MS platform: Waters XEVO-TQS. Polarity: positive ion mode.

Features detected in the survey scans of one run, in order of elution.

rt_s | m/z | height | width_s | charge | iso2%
187 | 750.536 | 9.7e6 | 14 | - | -
187 | 90.771 | 8.9e6 | 6 | - | -
188 | 306.084 | 8.8e6 | 20 | - | -
192 | 346.216 | 8.9e6 | 12 | - | -
192 | 833.615 | 8.9e6 | 30 | - | -
192 | 90.963 | 8.1e6 | 6 | - | -
193 | 460.465 | 1.0e7 | 23 | - | -
193 | 833.039 | 9.7e6 | 21 | - | -
193 | 760.969 | 8.9e6 | 21 | - | -
194 | 750.408 | 9.7e6 | 24 | - | -
195 | 686.403 | 1.1e7 | 21 | - | -
195 | 335.079 | 1.0e7 | 40 | - | -
196 | 306.021 | 9.5e6 | 28 | - | -
197 | 799.692 | 9.3e6 | 8 | - | -
197 | 305.956 | 8.4e6 | 22 | - | -
198 | 334.887 | 9.9e6 | 25 | - | -
198 | 833.295 | 9.5e6 | 11 | - | -
198 | 346.152 | 8.2e6 | 12 | - | -
199 | 516.533 | 1.0e7 | 33 | - | -
199 | 346.088 | 8.4e6 | 8 | - | -
200 | 799.628 | 9.3e6 | 10 | - | -
201 | 833.359 | 1.2e7 | 26 | - | -
201 | 833.551 | 1.0e7 | 10 | - | -
201 | 305.828 | 9.2e6 | 8 | - | -
201 | 799.564 | 9.0e6 | 31 | - | -
201 | 334.951 | 8.4e6 | 10 | - | -
202 | 401.708 | 1.1e7 | 33 | - | -
204 | 239.583 | 9.3e6 | 10 | - | -
204 | 799.756 | 9.0e6 | 12 | - | -
206 | 306.213 | 9.5e6 | 17 | - | -
206 | 686.467 | 9.1e6 | 33 | - | -
206 | 709.701 | 7.9e6 | 8 | - | -
207 | 610.685 | 9.7e6 | 22 | - | -
207 | 570.490 | 8.5e6 | 12 | - | -
208 | 798.412 | 1.1e7 | 29 | - | -
208 | 686.979 | 1.0e7 | 59 | - | -
208 | 140.247 | 9.5e6 | 20 | - | -
208 | 267.553 | 8.7e6 | 6 | - | -
208 | 91.027 | 8.6e6 | 11 | - | -
208 | 610.365 | 8.6e6 | 22 | - | -
